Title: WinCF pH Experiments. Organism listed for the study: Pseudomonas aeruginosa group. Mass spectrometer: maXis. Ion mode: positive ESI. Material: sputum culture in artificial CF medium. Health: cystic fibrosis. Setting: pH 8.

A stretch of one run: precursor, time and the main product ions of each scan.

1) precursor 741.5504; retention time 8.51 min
strong (>30%): 184.073 603.529
medium (5-30%): 146.989 186.079 203.088 204.081 313.274 559.583 599.501 600.526 601.522 682.469 683.481 741.559

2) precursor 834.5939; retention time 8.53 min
strong (>30%): 184.072
medium (5-30%): 139.886 185.075 186.073 187.080 204.088 283.079 363.283 474.475 474.903 492.482 493.480 575.502 576.508

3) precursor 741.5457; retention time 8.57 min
strong (>30%): 184.073
medium (5-30%): 177.116 185.076 313.270 361.289 556.507 559.508 600.512 601.528 603.535 604.540 681.473 682.473 683.488

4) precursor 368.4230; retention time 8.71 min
strong (>30%): 368.422
medium (5-30%): 95.085 109.102 111.107 121.101 131.092 145.100 184.071 201.158 240.182 276.215 326.341 334.340 365.279

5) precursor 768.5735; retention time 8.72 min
strong (>30%): 184.072
medium (5-30%): 126.057 133.090 144.138 165.172 185.077 363.287 481.524 494.567 495.320 537.508 625.519 627.531 628.533

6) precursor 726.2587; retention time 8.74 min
strong (>30%): 184.071 683.229 684.237 685.229
medium (5-30%): 110.073 138.056 264.276 327.265 337.275 339.286 542.491 543.495 686.229 687.240

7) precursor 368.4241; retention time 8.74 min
strong (>30%): 368.425
medium (5-30%): 109.105 111.116 120.087 129.053 135.117 139.055 145.101 149.105 165.090 166.177 307.173 324.323 352.357

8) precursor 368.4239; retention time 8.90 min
strong (>30%): 368.424
medium (5-30%): 64.046 95.087 98.107 109.101 121.104 140.015 161.090 253.210 324.327 329.254 334.343 352.360
weak (<5%): 270.307

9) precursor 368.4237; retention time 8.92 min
strong (>30%): 368.425
medium (5-30%): 324.322 352.354 366.915
weak (<5%): 98.107 99.042 102.058 121.067 184.080 191.173 253.261 267.004 301.165 312.175

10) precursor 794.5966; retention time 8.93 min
strong (>30%): 184.073
medium (5-30%): 133.108 140.068 173.083 181.193 186.079 341.304 451.391 494.563 496.304 599.615 651.530 655.566 666.495

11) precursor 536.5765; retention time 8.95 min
strong (>30%): 536.576
medium (5-30%): 132.103 138.051 181.123 264.265 265.273 266.283 282.290 284.296 349.271 397.370 495.297 496.295
weak (<5%): 143.147

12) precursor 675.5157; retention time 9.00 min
strong (>30%): 675.518
medium (5-30%): 149.023 150.027 155.017 184.071 209.129 239.154 264.267 284.294 286.305 377.262 417.253 537.498 538.512

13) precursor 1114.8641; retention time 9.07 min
strong (>30%): 494.563 495.566
medium (5-30%): 205.072 334.019 491.380 495.373 497.322 524.329 602.516 617.366 618.586 677.523 758.573 829.773

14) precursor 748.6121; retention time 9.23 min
strong (>30%): 184.072
medium (5-30%): 185.076 385.272 605.547 606.551
weak (<5%): 134.081 149.129 213.115 267.159 339.283 564.517 603.532 604.536 748.614

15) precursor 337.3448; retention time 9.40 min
strong (>30%): 102.092 123.113 124.088 142.123 149.074 160.074 164.927 173.141 184.938 227.241 230.064 233.143 268.304 296.155

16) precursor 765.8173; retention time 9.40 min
strong (>30%): 184.073 480.514
medium (5-30%): 164.009 165.008 185.074 186.080 187.075 341.307 481.514 482.521 625.517 627.529 628.538 762.588

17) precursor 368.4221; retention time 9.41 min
strong (>30%): 368.422
medium (5-30%): 110.102 115.088 118.099 119.893 123.120 137.132 162.021 166.926 179.100 264.267 287.783 324.322 326.200

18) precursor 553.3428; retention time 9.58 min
strong (>30%): 497.282 550.628
medium (5-30%): 101.063 135.111 215.209 264.295 266.290 268.299 282.309 413.301 470.807 498.287 536.386 551.441

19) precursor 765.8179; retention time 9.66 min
strong (>30%): 184.072 480.514 481.518 625.525 627.534 628.534
medium (5-30%): 112.025 185.075 186.077 339.298 341.308 342.310 494.567 762.585

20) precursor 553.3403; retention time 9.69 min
strong (>30%): 497.278 498.280 550.634 551.630
medium (5-30%): 254.283 264.263 268.301 269.298 282.310 441.215 442.214 478.102 498.384 533.553

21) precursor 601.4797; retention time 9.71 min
strong (>30%): 124.087 321.238 601.481
medium (5-30%): 122.055 165.116 178.912 263.287 286.305 319.259 353.204 467.551 519.345 558.556 599.414

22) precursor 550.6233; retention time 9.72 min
strong (>30%): 550.628
medium (5-30%): 101.059 165.057 165.110 214.266 233.192 254.283 268.305 282.276 415.319 464.535 497.278 535.482 548.431

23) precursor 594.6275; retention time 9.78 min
strong (>30%): 264.268
medium (5-30%): 125.131 150.099 225.083 252.269 257.201 270.205 275.198 282.276 292.303 309.332 492.549 534.415 536.573

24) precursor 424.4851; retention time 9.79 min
strong (>30%): 424.488
medium (5-30%): 95.089 99.048 111.114 123.113 163.124 186.216 209.123 214.219 295.147 301.174 377.224 378.135 384.295

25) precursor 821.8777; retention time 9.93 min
strong (>30%): 184.070 536.575 537.583
medium (5-30%): 144.115 248.012 249.124 335.151 433.327 536.312 537.651 538.586 577.534 738.534 765.567

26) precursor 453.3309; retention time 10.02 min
strong (>30%): 187.035
medium (5-30%): 123.120 124.090 167.144 177.113 188.038 205.051 213.230 235.238 266.282 381.334 401.416 434.463 451.346

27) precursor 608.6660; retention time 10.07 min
strong (>30%): 282.312
medium (5-30%): 227.103 249.224 283.315 284.292 296.330 313.277 492.553 510.570 520.574 521.580 606.504 606.566 608.665

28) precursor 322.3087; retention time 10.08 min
strong (>30%): 322.305
medium (5-30%): 98.040 107.082 115.026 119.086 124.083 138.107 138.130 184.085 196.137 213.094 213.117 276.092 320.180

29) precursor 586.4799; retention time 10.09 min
strong (>30%): 586.485
medium (5-30%): 149.071 157.128 190.066 213.150 217.106 237.148 286.304 307.218 309.182 313.285 336.338 406.258 584.615

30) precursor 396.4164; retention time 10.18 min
strong (>30%): 396.418
medium (5-30%): 116.107 135.117 137.134 144.139 214.213 215.212 228.229 239.139 242.256 254.165 342.045 380.121 394.342
